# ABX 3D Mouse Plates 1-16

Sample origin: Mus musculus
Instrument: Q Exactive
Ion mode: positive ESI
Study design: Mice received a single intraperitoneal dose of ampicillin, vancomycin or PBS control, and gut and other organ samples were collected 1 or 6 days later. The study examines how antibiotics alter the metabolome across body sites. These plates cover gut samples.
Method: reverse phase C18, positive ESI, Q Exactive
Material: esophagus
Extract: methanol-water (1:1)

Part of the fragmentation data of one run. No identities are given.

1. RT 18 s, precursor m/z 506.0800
85.029:6 167.983:5 181.980:33 199.991:55 223.990:54 242.001:24 243.019:7 263.980:5 272.065:8 310.153:7 326.024:9 344.033:12 386.042:100 506.084:21

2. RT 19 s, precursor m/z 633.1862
159.028:100 291.070:47 365.106:12

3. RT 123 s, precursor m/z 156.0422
53.940:1 72.937:14 74.097:19 74.938:1 90.948:11 108.958:2 113.964:28 115.964:2 126.955:2 130.063:15 131.974:18 132.959:3 133.975:2 156.042:100

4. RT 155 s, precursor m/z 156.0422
72.937:47 74.097:21 90.948:21 108.959:4 113.964:73 114.966:3 115.964:8 130.063:12 131.974:52 132.959:4 156.042:100

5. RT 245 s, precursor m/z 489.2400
56.962:6 85.022:4 86.097:10 212.196:4 229.076:27 241.113:5 247.085:10 269.106:39 287.117:8 319.299:4 333.173:19 351.186:33 369.195:100 370.198:5 387.207:49 443.229:6 447.140:5 458.131:5 489.247:8

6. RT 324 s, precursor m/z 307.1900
57.898:4 93.031:4 95.049:5 114.126:5 133.911:5 150.145:5 151.112:11 153.013:4 307.187:100

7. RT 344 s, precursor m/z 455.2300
81.070:5 98.984:5 155.010:22 242.013:4 282.278:31 283.284:4 301.075:4 317.178:24 335.190:100 336.194:4 353.200:34 393.242:18 409.228:7

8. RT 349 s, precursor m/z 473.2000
134.105:7 154.942:12 172.953:37 184.073:8 210.968:30 228.979:30 291.856:7 319.195:15 337.207:35 375.810:7 426.673:7 455.190:12 473.198:100

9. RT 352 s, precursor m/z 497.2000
86.096:5 90.009:5 104.107:22 154.942:8 172.953:28 184.073:21 185.077:7 210.967:16 228.979:30 343.195:81 479.188:100 480.187:7 497.199:47

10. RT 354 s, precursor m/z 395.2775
101.083:1 130.951:1 264.801:1 343.882:1 364.238:1 395.277:100

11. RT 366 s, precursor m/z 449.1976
154.942:23 172.953:77 174.851:4 190.963:15 210.968:35 228.979:48 246.992:5 393.173:14 431.189:14 449.199:100

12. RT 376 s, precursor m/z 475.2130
91.931:2 105.071:2 136.931:5 154.942:21 172.953:45 190.963:18 210.969:22 228.979:29 246.990:2 321.210:9 339.220:16 357.233:2 457.203:17 475.214:100

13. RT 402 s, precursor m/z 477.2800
86.097:40 113.886:5 163.016:7 172.953:6 228.978:6 323.668:6 333.204:33 337.276:11 389.230:23 477.283:100

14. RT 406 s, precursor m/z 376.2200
62.054:6 65.925:6 79.985:7 87.897:8 88.885:6 129.055:8 216.047:8 330.175:11 335.190:46 353.200:100 354.202:12 371.209:25

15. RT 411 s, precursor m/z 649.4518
86.096:15 184.074:100 649.452:14

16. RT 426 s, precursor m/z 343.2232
57.071:5 60.045:9 69.070:6 98.944:7 110.032:6 175.127:7 223.237:6 225.164:6 228.805:6 300.280:14 343.223:100

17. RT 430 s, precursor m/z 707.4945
56.053:4 59.985:6 86.097:8 179.842:6 184.074:100 235.801:5 287.900:7 335.167:22 445.285:7 514.455:7 596.305:7 707.488:29

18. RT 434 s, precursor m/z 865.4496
85.960:5 86.097:10 99.961:5 115.073:6 125.001:6 184.074:100 185.078:6 224.793:5 313.990:5 319.197:8 337.205:8 357.033:6 358.755:5 386.426:6 401.102:6 419.118:25 421.138:11 437.132:7 445.139:11 455.149:5 463.148:31 475.152:6 493.157:31

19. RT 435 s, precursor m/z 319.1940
56.965:11 81.070:6 83.086:5 88.883:7 93.070:10 95.086:6 117.875:6 133.101:6 235.743:6 319.195:100

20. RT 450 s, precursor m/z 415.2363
56.965:4 86.097:8 125.000:5 144.990:4 184.074:18 276.298:5 295.194:20 313.205:100 321.097:5 331.215:73

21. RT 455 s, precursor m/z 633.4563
126.124:8 184.074:29 332.402:8 363.691:9 520.857:10 633.458:100

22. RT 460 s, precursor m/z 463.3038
197.022:4 319.224:19 320.226:4 375.253:5 463.303:100

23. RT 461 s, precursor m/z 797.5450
184.074:28 321.210:40 339.221:100 340.225:4 357.232:9 395.247:29 441.253:18

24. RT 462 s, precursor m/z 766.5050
57.070:5 81.070:6 84.012:5 90.948:8 151.978:6 184.073:22 194.036:5 238.065:9 252.082:7 306.127:5 320.363:5 334.158:9 336.174:100 337.181:48 339.290:34 354.187:6 355.194:37 410.212:25 411.223:6 581.264:6 615.162:5

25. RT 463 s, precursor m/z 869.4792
78.958:5 86.097:13 184.074:100 368.950:7 421.137:22 439.145:11 495.174:27

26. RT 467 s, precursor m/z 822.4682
86.097:7 88.998:16 184.074:100 327.227:65 430.179:7 822.463:14

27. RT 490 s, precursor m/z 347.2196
69.975:6 85.898:5 198.217:5 214.786:6 329.210:11 347.220:100

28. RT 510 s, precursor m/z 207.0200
115.964:100 116.972:6 133.975:39 165.991:5 184.001:11

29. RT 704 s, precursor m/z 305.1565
51.034:2 64.978:2 90.977:19 305.157:100

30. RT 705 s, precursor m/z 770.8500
67.993:5 90.977:45 124.863:5 144.951:4 158.964:51 160.118:5 226.952:100 249.070:5 307.772:5 362.926:7

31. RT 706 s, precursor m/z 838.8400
90.977:39 158.964:54 226.952:100 362.927:20 430.916:11

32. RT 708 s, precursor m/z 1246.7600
90.977:31 158.964:32 226.952:100 362.926:17 430.914:13

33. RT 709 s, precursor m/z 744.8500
64.978:48 90.977:5 158.964:4 200.952:100 336.926:22 404.913:8

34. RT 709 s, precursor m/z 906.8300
90.977:37 158.964:48 226.952:100 362.927:23 430.914:13

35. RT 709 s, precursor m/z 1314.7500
90.977:31 158.964:33 226.952:100 258.168:5 340.236:5 362.927:17 430.914:9 800.188:6 892.093:5 968.638:6

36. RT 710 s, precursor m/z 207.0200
115.964:100 116.972:7 133.975:42 165.991:6 184.002:12

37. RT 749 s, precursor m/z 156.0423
53.940:13 70.942:2 72.937:37 74.097:23 88.952:6 90.948:28 96.938:4 102.948:4 108.958:7 113.964:52 114.948:4 115.965:6 119.951:3 123.965:4 126.956:15 126.972:3 130.063:13 131.974:43 132.959:17 132.977:3 133.950:7 141.959:3 144.967:10 144.982:3 145.990:3 150.969:3 151.961:6 156.042:100
